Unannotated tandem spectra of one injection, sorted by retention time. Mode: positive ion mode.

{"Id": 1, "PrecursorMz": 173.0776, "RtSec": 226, "x": [122.0144, 124.1127, 127.0483, 131.0012, 131.9313, 132.9327, 139.1079, 144.0896, 149.9377, 150.9737, 154.9665, 167.9514, 173.0794], "rel_int": [10, 3, 6, 8, 14, 4, 8, 8, 22, 9, 8, 7, 100]}

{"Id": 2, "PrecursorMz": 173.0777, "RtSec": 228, "x": [102.9475, 131.9116, 131.9301, 132.9622, 143.9966, 146.9647, 149.9368, 150.9706, 155.9738, 157.0894, 162.0077, 162.0995, 167.9667, 173.0755], "rel_int": [6, 6, 6, 7, 7, 6, 10, 8, 4, 3, 5, 6, 5, 100]}

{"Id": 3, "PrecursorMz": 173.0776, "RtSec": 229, "x": [131.9294, 133.0036, 150.0029, 150.8348, 151.9430, 155.9756, 173.0756], "rel_int": [15, 14, 5, 8, 7, 7, 100]}

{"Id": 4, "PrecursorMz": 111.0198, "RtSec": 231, "x": [84.0779, 87.0023, 89.0065, 96.0058, 97.0101, 99.0031, 99.9462, 105.0134, 106.0149, 109.0175], "rel_int": [30, 79, 46, 61, 100, 35, 48, 39, 82, 73]}

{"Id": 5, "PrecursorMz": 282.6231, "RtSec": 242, "x": [118.9193, 136.9357, 151.9615, 152.0541, 154.9407, 184.9856, 191.0365, 192.9592, 195.0320, 210.0881, 213.1027, 235.0436, 262.9765, 266.0161], "rel_int": [100, 63, 42, 36, 37, 40, 38, 38, 44, 38, 33, 33, 40, 33]}

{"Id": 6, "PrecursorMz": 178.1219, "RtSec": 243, "x": [102.9518, 119.0534, 135.0658, 135.9487, 143.9728, 149.0146, 155.9519, 172.9073, 178.1200], "rel_int": [8, 11, 7, 7, 7, 6, 9, 13, 100]}

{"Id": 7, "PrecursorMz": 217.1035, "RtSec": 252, "x": [95.0240, 133.9263, 145.9620, 148.0049, 159.0044, 174.9487, 175.1480, 175.9087, 177.0117, 183.1076, 195.0328, 203.1155, 215.0290, 217.1049], "rel_int": [10, 12, 4, 7, 5, 4, 4, 3, 6, 6, 6, 6, 3, 100]}

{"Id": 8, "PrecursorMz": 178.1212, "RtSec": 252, "x": [93.0714, 118.0857, 119.0509, 120.0484, 125.9627, 134.0715, 141.9543, 150.0123, 153.9764, 154.9328, 159.0130, 178.1228], "rel_int": [7, 7, 13, 7, 6, 7, 7, 10, 6, 6, 12, 100]}

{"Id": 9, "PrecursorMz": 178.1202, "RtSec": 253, "x": [119.0495, 121.0991, 122.9497, 135.0227, 148.0978, 149.0069, 155.9714, 171.9376, 178.1227], "rel_int": [6, 8, 11, 10, 8, 15, 9, 7, 100]}

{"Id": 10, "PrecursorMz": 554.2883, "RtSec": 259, "x": [184.0746, 354.2790, 413.2670, 414.2702, 496.3339, 498.3573, 527.9929, 528.9819, 530.8794, 532.0087, 536.9955, 537.5023, 537.9903, 554.2885], "rel_int": [6, 7, 100, 21, 7, 5, 8, 7, 6, 9, 6, 9, 9, 21]}

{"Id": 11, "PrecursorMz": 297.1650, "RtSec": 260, "x": [95.0831, 184.0742, 200.9323, 214.9375, 237.9848, 239.2396, 240.0971, 256.0021, 257.0060, 274.0125, 277.1548, 279.2248, 286.1565, 295.1471], "rel_int": [35, 30, 25, 25, 32, 50, 25, 100, 34, 38, 36, 28, 71, 26]}

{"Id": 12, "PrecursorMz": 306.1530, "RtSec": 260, "x": [104.1058, 109.1009, 136.9289, 154.9331, 184.0701, 203.1557, 210.9624, 212.2324, 258.0245, 269.0105, 277.1554, 284.0190, 286.1483, 300.0091], "rel_int": [43, 43, 43, 61, 74, 43, 46, 100, 46, 56, 51, 46, 51, 46]}

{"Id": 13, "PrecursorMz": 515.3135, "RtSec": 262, "x": [104.1056, 184.0492, 184.0703, 208.9035, 293.1293, 313.2708, 418.1535, 441.2748, 443.2465, 459.2477, 460.2609, 461.2681, 463.2710, 515.3167], "rel_int": [52, 9, 10, 10, 6, 25, 7, 7, 7, 100, 30, 7, 6, 90]}

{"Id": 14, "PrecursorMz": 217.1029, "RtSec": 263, "x": [110.1177, 116.9854, 169.9741, 171.0607, 172.9486, 174.0937, 176.0204, 176.9733, 217.1048], "rel_int": [6, 6, 6, 10, 4, 6, 8, 4, 100]}

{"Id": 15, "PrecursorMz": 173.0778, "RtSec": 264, "x": [131.9036, 131.9263, 132.0041, 132.9325, 149.9384, 150.0204, 154.9636, 156.9824, 173.0759], "rel_int": [8, 12, 8, 8, 13, 11, 8, 6, 100]}

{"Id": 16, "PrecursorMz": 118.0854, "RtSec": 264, "x": [100.0730, 113.9593, 118.0861], "rel_int": [9, 8, 100]}

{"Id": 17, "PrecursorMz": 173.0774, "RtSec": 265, "x": [81.0707, 125.9608, 131.9324, 132.0954, 148.9732, 149.9346, 151.9344, 157.9791, 168.9890, 173.0760], "rel_int": [6, 8, 11, 8, 5, 8, 7, 9, 9, 100]}

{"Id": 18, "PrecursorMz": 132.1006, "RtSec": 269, "x": [86.0977, 86.1095, 87.1003, 88.0033, 114.0624, 116.9686, 127.9715, 132.1005], "rel_int": [8, 15, 6, 8, 6, 7, 5, 100]}

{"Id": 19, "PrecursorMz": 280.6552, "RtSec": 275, "x": [80.9458, 95.0859, 104.1059, 118.9172, 149.0143, 172.9576, 184.0724, 198.9695, 208.0092, 210.9667, 222.0863, 228.9804, 240.0383, 258.0374], "rel_int": [58, 48, 61, 39, 46, 65, 100, 42, 53, 63, 49, 65, 40, 51]}

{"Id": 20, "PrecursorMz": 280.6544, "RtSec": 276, "x": [79.0523, 112.9889, 124.9987, 149.0120, 162.9460, 166.0555, 167.0457, 184.0759, 216.9725, 228.9791, 229.1089, 240.1025, 257.9351, 270.9605], "rel_int": [49, 64, 32, 32, 43, 38, 39, 48, 44, 61, 42, 100, 34, 35]}

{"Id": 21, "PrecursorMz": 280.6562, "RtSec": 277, "x": [125.1302, 133.0658, 136.9321, 145.1017, 146.9540, 149.0202, 175.0126, 177.0191, 179.1365, 184.0696, 244.0266, 257.1380, 259.0074, 263.2401], "rel_int": [68, 57, 52, 47, 52, 70, 52, 67, 52, 100, 75, 55, 60, 47]}

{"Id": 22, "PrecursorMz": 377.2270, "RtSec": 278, "x": [125.0013, 135.0280, 150.1330, 173.0978, 184.0732, 306.6835, 325.2277, 335.9950, 338.8078, 340.2622, 345.1563, 357.8386, 359.2560, 377.2269], "rel_int": [13, 8, 12, 11, 42, 11, 10, 9, 8, 11, 14, 8, 12, 100]}

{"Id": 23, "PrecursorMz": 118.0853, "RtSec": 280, "x": [76.9347, 77.9334, 85.9434, 90.0896, 92.9480, 112.9601, 118.0848], "rel_int": [14, 4, 13, 10, 12, 11, 100]}

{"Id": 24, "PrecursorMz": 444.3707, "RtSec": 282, "x": [85.0263, 144.0986, 145.0476, 146.0526, 180.9144, 184.0743, 247.2482, 315.1764, 330.1730, 364.8416, 367.2819, 396.1171, 427.3101, 444.3655], "rel_int": [23, 6, 10, 6, 7, 7, 8, 9, 6, 7, 9, 9, 17, 100]}

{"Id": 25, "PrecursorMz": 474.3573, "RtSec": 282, "x": [85.0262, 124.0813, 131.0885, 205.1603, 245.1639, 262.9979, 275.1811, 302.1339, 340.0166, 365.7412, 430.8759, 442.1047, 462.1628, 474.3617], "rel_int": [9, 9, 12, 9, 10, 9, 12, 12, 15, 9, 9, 9, 9, 100]}

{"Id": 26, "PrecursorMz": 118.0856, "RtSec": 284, "x": [117.0670, 117.9321, 117.9603, 118.0594, 118.0859, 118.1223], "rel_int": [15, 5, 16, 5, 100, 5]}

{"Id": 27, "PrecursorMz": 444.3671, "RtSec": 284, "x": [121.0634, 190.9617, 196.9011, 210.9454, 225.8630, 313.2057, 343.9369, 344.9566, 352.7970, 369.2009, 402.8953, 427.2992, 428.2982, 444.3712], "rel_int": [9, 11, 11, 9, 10, 10, 12, 11, 11, 11, 16, 9, 9, 100]}

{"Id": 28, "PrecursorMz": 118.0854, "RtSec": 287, "x": [76.9356, 85.9439, 98.9769, 115.0536, 118.0857], "rel_int": [10, 9, 6, 6, 100]}

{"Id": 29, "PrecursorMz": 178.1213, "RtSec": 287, "x": [91.0525, 119.0498, 119.9315, 131.0820, 135.9241, 150.0845, 151.9846, 155.9729, 159.0022, 159.1165, 167.0596, 178.1204], "rel_int": [9, 16, 7, 8, 6, 11, 12, 7, 10, 10, 8, 100]}

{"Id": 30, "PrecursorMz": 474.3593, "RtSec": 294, "x": [107.0840, 144.0744, 144.1006, 159.1194, 253.2378, 335.1898, 342.9783, 361.3914, 384.8994, 385.0420, 419.0173, 450.2960, 453.0505, 474.3578], "rel_int": [12, 12, 12, 16, 12, 11, 25, 16, 11, 12, 12, 12, 14, 100]}

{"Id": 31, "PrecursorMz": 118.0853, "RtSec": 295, "x": [116.9712, 117.0700, 117.9583, 117.9811, 118.0858, 118.1107], "rel_int": [14, 7, 22, 8, 100, 12]}

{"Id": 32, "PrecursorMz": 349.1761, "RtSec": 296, "x": [107.0632, 137.0445, 186.9521, 199.9288, 213.0532, 217.9514, 246.9727, 279.2640, 282.9570, 293.9894, 303.9034, 306.8987, 328.9043, 349.1752], "rel_int": [7, 12, 7, 11, 8, 9, 10, 8, 9, 7, 7, 7, 8, 100]}

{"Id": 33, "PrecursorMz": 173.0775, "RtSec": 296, "x": [90.8960, 109.9630, 114.9527, 126.9718, 129.0673, 130.9620, 149.9393, 150.9425, 156.9792, 161.0615, 167.9724, 173.0766], "rel_int": [4, 6, 8, 3, 2, 4, 5, 5, 5, 5, 12, 100]}

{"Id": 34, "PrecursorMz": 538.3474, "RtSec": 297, "x": [125.0059, 184.0716, 185.0805, 234.8374, 290.9673, 411.0146, 442.4824, 453.4610, 458.2364, 498.4868, 507.5078, 518.9985, 529.1207, 538.3467], "rel_int": [10, 100, 9, 7, 9, 7, 8, 7, 7, 16, 10, 9, 7, 23]}

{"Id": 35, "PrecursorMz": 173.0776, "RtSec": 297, "x": [90.9037, 130.9267, 131.9285, 148.9659, 149.9465, 150.9412, 159.0733, 167.9795, 173.0770], "rel_int": [5, 4, 8, 4, 11, 6, 2, 6, 100]}

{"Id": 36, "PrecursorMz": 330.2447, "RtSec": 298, "x": [83.0849, 85.1024, 124.0867, 126.0882, 226.2672, 259.9580, 267.9331, 270.0981, 284.2415, 306.8899, 311.1307, 311.1919, 311.2849, 325.9379], "rel_int": [84, 62, 100, 47, 60, 71, 49, 53, 73, 49, 56, 53, 73, 56]}

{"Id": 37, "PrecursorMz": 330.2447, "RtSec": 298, "x": [91.0531, 176.9870, 189.0195, 200.1395, 205.0857, 206.0912, 226.2507, 251.2518, 293.9691, 313.1484, 313.2236, 313.3216, 314.2197, 330.2448], "rel_int": [20, 12, 14, 12, 26, 15, 33, 13, 17, 14, 17, 15, 11, 100]}

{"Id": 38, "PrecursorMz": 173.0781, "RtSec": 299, "x": [131.9293, 133.9328, 148.9765, 149.9610, 150.9705, 153.9570, 154.9299, 155.9762, 157.0873, 160.0585, 167.9518, 167.9769, 173.0771], "rel_int": [5, 6, 5, 20, 4, 6, 3, 6, 5, 4, 8, 10, 100]}

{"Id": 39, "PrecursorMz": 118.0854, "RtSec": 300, "x": [107.0231, 118.0859], "rel_int": [11, 100]}

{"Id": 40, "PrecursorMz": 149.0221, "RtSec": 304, "x": [84.0422, 89.0590, 102.0544, 140.9545, 149.0234], "rel_int": [13, 6, 7, 8, 100]}

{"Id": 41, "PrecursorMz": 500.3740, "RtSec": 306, "x": [85.0284, 111.0825, 176.1500, 182.9983, 186.0243, 225.1648, 227.2819, 341.3044, 345.2239, 370.9622, 375.9157, 388.8430, 452.8062, 500.3726], "rel_int": [10, 10, 7, 7, 7, 7, 8, 8, 6, 7, 8, 7, 7, 100]}

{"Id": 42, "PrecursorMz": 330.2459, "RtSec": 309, "x": [113.0577, 171.0528, 207.2117, 226.2505, 237.1147, 240.2675, 249.1295, 266.9476, 267.2052, 284.2331, 306.9459, 313.2162, 318.9345, 330.2438], "rel_int": [10, 14, 14, 45, 13, 19, 8, 11, 10, 19, 15, 10, 10, 100]}

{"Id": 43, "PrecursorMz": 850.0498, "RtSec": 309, "x": [175.9837, 183.9578, 198.9764, 259.0472, 343.2304, 356.1632, 357.8544, 368.0208, 511.3371, 546.1662, 640.2839, 808.0030, 809.0010, 850.0449], "rel_int": [6, 8, 7, 6, 6, 6, 6, 6, 6, 6, 6, 100, 24, 29]}

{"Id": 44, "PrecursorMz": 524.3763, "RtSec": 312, "x": [104.1084, 184.0732, 185.0766, 236.9961, 243.1089, 333.1225, 339.2880, 352.6548, 402.2278, 414.9309, 428.7480, 507.4901, 522.3555, 524.3758], "rel_int": [14, 64, 12, 14, 12, 14, 15, 14, 12, 13, 13, 12, 24, 100]}

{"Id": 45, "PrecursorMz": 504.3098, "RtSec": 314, "x": [164.0089, 173.0718, 187.8497, 195.0010, 262.0330, 306.6695, 341.3023, 443.2491, 444.2513, 461.2589, 462.2705, 486.1263, 487.2759, 504.3039], "rel_int": [4, 4, 5, 11, 4, 5, 17, 12, 5, 57, 10, 5, 4, 100]}

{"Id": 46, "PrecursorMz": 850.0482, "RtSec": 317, "x": [104.0932, 131.0426, 158.9652, 250.9676, 563.9827, 610.9926, 628.2729, 675.9756, 736.8451, 744.4331, 808.0085, 808.9958, 847.0000, 850.0425], "rel_int": [11, 11, 16, 11, 19, 12, 14, 17, 12, 14, 100, 27, 14, 36]}

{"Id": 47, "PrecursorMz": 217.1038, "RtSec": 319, "x": [149.0291, 155.9718, 188.0742, 198.1154, 211.9858, 213.0716, 217.1055], "rel_int": [4, 8, 4, 8, 10, 10, 100]}

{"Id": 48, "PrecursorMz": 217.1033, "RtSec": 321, "x": [95.0840, 132.9626, 133.9282, 152.0008, 176.1121, 191.0586, 198.1078, 210.9790, 213.9888, 217.1041], "rel_int": [5, 7, 5, 7, 3, 6, 5, 6, 3, 100]}

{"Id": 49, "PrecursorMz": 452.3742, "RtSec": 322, "x": [80.9499, 85.0285, 133.1030, 162.1337, 177.9549, 185.1338, 210.8368, 239.0292, 242.2592, 292.1410, 406.7607, 414.0676, 429.8458, 452.3708], "rel_int": [6, 24, 6, 7, 5, 6, 7, 5, 5, 5, 6, 6, 6, 100]}

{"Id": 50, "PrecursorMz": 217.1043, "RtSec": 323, "x": [114.9478, 125.0986, 133.9262, 134.9252, 142.1245, 159.0807, 172.9898, 181.0865, 192.9952, 193.9792, 217.1029], "rel_int": [8, 13, 8, 7, 6, 9, 10, 10, 5, 13, 100]}

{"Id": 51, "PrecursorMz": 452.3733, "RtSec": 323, "x": [83.0879, 85.0302, 133.1033, 147.0814, 198.0887, 241.1510, 285.1501, 289.0358, 319.1153, 376.4197, 385.8169, 408.8811, 449.2975, 452.3681], "rel_int": [9, 7, 11, 8, 7, 7, 7, 12, 7, 8, 8, 7, 9, 100]}

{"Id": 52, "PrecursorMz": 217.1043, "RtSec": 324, "x": [130.9835, 133.9268, 134.8867, 142.1219, 217.1035], "rel_int": [8, 8, 11, 9, 100]}

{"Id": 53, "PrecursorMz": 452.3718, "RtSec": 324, "x": [85.0301, 95.0702, 131.0727, 195.1252, 260.8078, 291.2720, 294.0367, 295.0061, 296.2159, 353.8599, 395.3161, 422.9484, 423.2365, 452.3713], "rel_int": [15, 15, 11, 7, 7, 8, 10, 7, 8, 13, 9, 7, 7, 100]}

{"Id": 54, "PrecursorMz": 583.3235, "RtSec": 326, "x": [91.0549, 98.9197, 155.0099, 295.1022, 317.0419, 328.9995, 341.2998, 342.2989, 415.2522, 421.2666, 538.9689, 565.3069, 565.3420, 583.3292], "rel_int": [12, 14, 100, 12, 14, 13, 53, 14, 16, 13, 12, 22, 14, 68]}

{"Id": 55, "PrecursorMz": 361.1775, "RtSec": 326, "x": [80.9479, 103.1406, 117.9551, 118.9233, 136.9322, 152.0549, 172.9585, 297.8546, 319.8560, 330.1480, 338.1537, 340.1527, 340.6541, 361.1742], "rel_int": [11, 11, 12, 18, 11, 16, 16, 11, 12, 19, 21, 14, 11, 100]}

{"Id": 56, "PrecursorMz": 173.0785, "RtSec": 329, "x": [83.9535, 90.9467, 98.9844, 103.0768, 130.9675, 131.9257, 150.0159, 151.9430, 154.9694, 167.9617, 173.0756], "rel_int": [8, 5, 6, 9, 11, 8, 9, 6, 17, 7, 100]}

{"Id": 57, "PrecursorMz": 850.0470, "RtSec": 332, "x": [119.0487, 129.1012, 184.0715, 227.9583, 260.1432, 339.2145, 391.9419, 807.9945, 808.9896, 819.2396, 843.4604, 846.2227, 846.9448, 850.0367], "rel_int": [8, 19, 12, 12, 11, 12, 9, 100, 48, 11, 10, 9, 13, 67]}

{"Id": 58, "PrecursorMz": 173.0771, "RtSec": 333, "x": [105.9410, 129.9806, 131.0568, 131.9311, 131.9604, 132.1053, 132.8888, 137.9655, 150.0136, 154.0921, 173.0790], "rel_int": [5, 7, 5, 7, 5, 6, 10, 5, 7, 6, 100]}

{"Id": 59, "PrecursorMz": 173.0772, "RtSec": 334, "x": [111.9259, 115.8935, 130.9649, 131.9291, 133.9652, 143.0866, 149.9381, 161.9590, 167.9670, 173.0784], "rel_int": [6, 6, 11, 6, 6, 7, 8, 4, 4, 100]}

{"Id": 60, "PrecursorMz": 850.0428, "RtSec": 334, "x": [120.0795, 199.1423, 232.9215, 395.9659, 483.9404, 525.9866, 622.3461, 655.9658, 695.9954, 734.7103, 808.0012, 808.9875, 810.0294, 847.4701], "rel_int": [10, 9, 9, 11, 9, 9, 10, 12, 10, 10, 100, 26, 16, 11]}

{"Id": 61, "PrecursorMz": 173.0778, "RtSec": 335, "x": [97.9886, 102.0528, 131.9296, 132.9223, 132.9621, 133.9284, 140.9515, 144.9734, 149.9352, 150.9031, 153.9650, 155.9721, 158.1098, 173.0775], "rel_int": [6, 5, 14, 4, 7, 10, 9, 6, 7, 4, 5, 14, 6, 100]}

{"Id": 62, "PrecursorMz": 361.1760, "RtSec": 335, "x": [135.0053, 148.0605, 152.0541, 154.0330, 178.8697, 181.0100, 250.9401, 258.8907, 315.8432, 323.2878, 337.4200, 338.1543, 359.2044, 361.1748], "rel_int": [11, 10, 12, 10, 9, 12, 10, 9, 9, 11, 9, 9, 19, 100]}

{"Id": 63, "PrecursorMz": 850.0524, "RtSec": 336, "x": [164.0033, 184.0701, 186.0697, 217.0402, 231.1155, 348.9790, 439.9859, 544.9606, 627.7371, 675.9760, 808.0007, 809.0074, 830.9972, 850.0444], "rel_int": [7, 8, 5, 5, 5, 5, 6, 5, 9, 8, 100, 20, 8, 38]}

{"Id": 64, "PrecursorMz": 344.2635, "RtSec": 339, "x": [145.0296, 148.1200, 157.9779, 163.0606, 179.1145, 190.8751, 193.9826, 240.2646, 312.9667, 315.1163, 318.1299, 327.2337, 327.2904, 344.2623], "rel_int": [11, 13, 11, 11, 8, 8, 7, 29, 13, 11, 10, 20, 11, 100]}

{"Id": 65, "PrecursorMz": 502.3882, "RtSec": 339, "x": [133.1022, 149.0962, 202.8891, 243.9200, 307.9876, 372.9623, 414.8334, 434.4153, 441.8199, 451.2062, 479.9854, 484.7962, 500.3665, 502.3905], "rel_int": [7, 11, 10, 8, 10, 14, 8, 12, 13, 19, 9, 8, 8, 100]}

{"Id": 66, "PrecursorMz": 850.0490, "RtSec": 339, "x": [207.9231, 215.9740, 286.1542, 319.9294, 379.0161, 432.2343, 764.3344, 807.9391, 808.0017, 809.0042, 826.6906, 846.5554, 848.4235, 850.0398], "rel_int": [8, 11, 7, 8, 8, 8, 9, 9, 100, 15, 9, 9, 10, 22]}

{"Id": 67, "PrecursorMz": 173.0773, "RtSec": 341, "x": [87.0396, 115.0532, 143.9790, 148.9410, 149.9373, 154.9554, 155.9651, 162.0544, 167.9646, 173.0766], "rel_int": [16, 6, 10, 9, 21, 7, 11, 16, 15, 100]}

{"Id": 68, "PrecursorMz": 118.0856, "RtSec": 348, "x": [115.9660, 118.0859], "rel_int": [6, 100]}

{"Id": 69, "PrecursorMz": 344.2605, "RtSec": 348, "x": [83.0830, 87.0262, 99.0438, 120.0090, 180.1103, 240.2329, 240.2661, 254.1966, 261.8888, 289.9638, 295.9090, 307.2521, 320.0968, 344.2639], "rel_int": [12, 7, 8, 9, 11, 11, 15, 7, 9, 9, 8, 9, 7, 100]}

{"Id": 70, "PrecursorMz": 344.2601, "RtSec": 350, "x": [81.0691, 87.0239, 137.1321, 157.1622, 219.2077, 240.2539, 251.1252, 278.9636, 298.2603, 317.8672, 327.2017, 341.3083, 342.2659, 344.2634], "rel_int": [9, 13, 7, 12, 7, 7, 9, 9, 10, 8, 13, 8, 6, 100]}

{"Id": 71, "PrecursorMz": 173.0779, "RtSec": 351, "x": [125.9559, 128.9908, 132.8846, 132.9743, 148.9799, 149.9382, 149.9615, 154.9653, 156.8887, 158.9803, 167.9674, 173.0770], "rel_int": [9, 9, 6, 7, 10, 5, 11, 9, 10, 10, 9, 100]}

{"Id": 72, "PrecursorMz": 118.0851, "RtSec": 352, "x": [107.0299, 110.9574, 118.0860], "rel_int": [8, 5, 100]}

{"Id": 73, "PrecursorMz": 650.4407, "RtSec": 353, "x": [124.9967, 163.0062, 184.0732, 185.0726, 308.0926, 326.0797, 348.8561, 352.1337, 420.7215, 425.9075, 467.9091, 509.4147, 533.8862, 650.4416], "rel_int": [4, 5, 100, 14, 5, 4, 7, 5, 5, 5, 5, 4, 5, 94]}

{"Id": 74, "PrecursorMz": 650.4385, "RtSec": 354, "x": [98.9835, 124.9984, 125.0305, 184.0719, 219.0791, 254.1031, 264.8910, 368.3159, 400.1943, 425.7611, 606.9347, 647.3837, 647.4282, 650.4416], "rel_int": [8, 6, 6, 100, 5, 6, 6, 5, 5, 6, 5, 9, 8, 63]}

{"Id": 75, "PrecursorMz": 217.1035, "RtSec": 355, "x": [84.0435, 129.0656, 153.9407, 164.9864, 181.0152, 193.9880, 194.8205, 195.2120, 199.1732, 210.9827, 217.1028], "rel_int": [12, 8, 7, 10, 8, 9, 6, 6, 19, 14, 100]}

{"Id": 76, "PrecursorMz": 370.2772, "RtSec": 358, "x": [81.0698, 122.0284, 131.9698, 164.9770, 173.1153, 185.1346, 224.9930, 236.8790, 245.2326, 266.2772, 278.2661, 301.9384, 330.8354, 370.2751], "rel_int": [7, 9, 9, 11, 9, 7, 10, 8, 8, 9, 7, 7, 7, 100]}

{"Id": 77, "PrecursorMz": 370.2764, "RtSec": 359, "x": [79.0356, 93.0718, 95.0826, 105.0007, 116.0712, 184.0657, 202.1081, 266.2808, 272.1284, 310.9300, 335.2210, 353.2596, 357.9732, 370.2770], "rel_int": [11, 14, 21, 12, 14, 13, 12, 17, 13, 16, 17, 12, 12, 100]}

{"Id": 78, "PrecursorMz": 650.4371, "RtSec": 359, "x": [142.9483, 184.0722, 185.0797, 300.0625, 327.2696, 330.8475, 402.8020, 422.8356, 427.8369, 443.0092, 452.1602, 481.2524, 647.5767, 650.4436], "rel_int": [2, 100, 8, 3, 3, 3, 3, 4, 3, 2, 3, 3, 3, 50]}

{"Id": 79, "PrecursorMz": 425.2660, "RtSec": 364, "x": [85.0277, 93.0685, 144.9783, 188.0966, 203.1245, 241.9555, 262.0880, 275.8289, 355.8100, 366.9106, 380.3208, 422.7774, 423.2504, 425.2639], "rel_int": [4, 4, 3, 3, 3, 3, 4, 3, 3, 4, 3, 4, 5, 100]}

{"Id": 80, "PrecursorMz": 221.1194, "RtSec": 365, "x": [80.0482, 119.0796, 136.9530, 149.0108, 161.0248, 173.0784, 175.0441, 191.0274, 200.9430, 201.1760, 204.1118, 212.1127, 215.9508, 221.1203], "rel_int": [11, 10, 9, 10, 11, 10, 12, 11, 12, 12, 12, 10, 12, 100]}

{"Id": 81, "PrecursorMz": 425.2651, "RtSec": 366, "x": [123.8907, 155.0877, 184.0058, 264.8134, 310.0681, 321.9333, 326.2657, 339.1889, 359.8552, 363.2056, 387.8119, 407.3072, 423.2542, 425.2684], "rel_int": [12, 11, 18, 12, 14, 12, 11, 11, 18, 13, 11, 15, 12, 100]}

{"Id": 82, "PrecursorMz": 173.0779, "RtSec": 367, "x": [131.9331, 131.9496, 133.9342, 141.9798, 148.9805, 149.9615, 150.9692, 154.1205, 155.9708, 157.0525, 173.0758], "rel_int": [7, 6, 7, 5, 9, 6, 9, 8, 8, 9, 100]}

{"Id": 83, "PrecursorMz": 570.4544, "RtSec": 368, "x": [89.0595, 115.0374, 226.9937, 263.0195, 334.8191, 341.7514, 371.2291, 372.2292, 417.9897, 419.9699, 425.4358, 439.8550, 492.1145, 570.4595], "rel_int": [14, 12, 12, 13, 12, 12, 38, 29, 13, 14, 15, 15, 12, 100]}

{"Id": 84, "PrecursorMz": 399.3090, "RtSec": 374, "x": [115.9648, 125.0286, 201.0859, 211.1462, 236.0004, 236.2066, 240.1028, 298.9584, 332.8021, 332.8426, 375.9709, 379.3019, 397.3033, 399.3098], "rel_int": [5, 6, 5, 5, 4, 4, 5, 5, 5, 4, 5, 4, 11, 100]}

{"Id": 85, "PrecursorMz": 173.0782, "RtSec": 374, "x": [130.9632, 131.9298, 131.9513, 133.9658, 139.1201, 149.9336, 149.9561, 151.9429, 154.9664, 173.0774], "rel_int": [5, 5, 7, 4, 9, 6, 5, 7, 4, 100]}

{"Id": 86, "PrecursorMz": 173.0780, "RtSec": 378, "x": [123.0743, 131.9291, 133.9326, 139.9711, 153.9365, 153.9577, 166.9619, 173.0775], "rel_int": [10, 7, 6, 7, 8, 6, 14, 100]}

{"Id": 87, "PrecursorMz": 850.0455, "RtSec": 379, "x": [184.0781, 388.9982, 490.7596, 517.3853, 543.9235, 676.9846, 733.6124, 734.6020, 791.8643, 807.8667, 808.0009, 808.9970, 809.0444, 810.0082], "rel_int": [7, 7, 8, 7, 8, 10, 6, 7, 8, 7, 100, 21, 9, 10]}

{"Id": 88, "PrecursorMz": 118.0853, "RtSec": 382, "x": [76.9333, 94.9495, 118.0864], "rel_int": [5, 8, 100]}

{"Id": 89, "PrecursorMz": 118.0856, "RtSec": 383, "x": [115.0527, 118.0852], "rel_int": [4, 100]}

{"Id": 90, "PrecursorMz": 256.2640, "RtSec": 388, "x": [98.9753, 109.0641, 135.9247, 185.8676, 192.1475, 192.9136, 213.9146, 214.9928, 228.9009, 233.8922, 238.1786, 250.8680, 251.9051, 256.2644], "rel_int": [10, 13, 11, 6, 11, 11, 9, 12, 12, 11, 10, 8, 14, 100]}

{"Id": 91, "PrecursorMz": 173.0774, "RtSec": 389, "x": [90.9443, 114.0539, 131.0044, 131.9246, 132.9339, 133.9290, 135.0084, 149.9837, 151.9396, 153.0665, 153.9582, 173.0787], "rel_int": [14, 17, 11, 10, 14, 9, 6, 12, 14, 8, 12, 100]}

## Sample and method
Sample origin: Mus musculus
Acquired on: Bruker impact HD (Q-TOF)
Preparation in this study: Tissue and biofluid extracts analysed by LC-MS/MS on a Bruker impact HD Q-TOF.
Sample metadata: time: embryonic day 17.5
Study: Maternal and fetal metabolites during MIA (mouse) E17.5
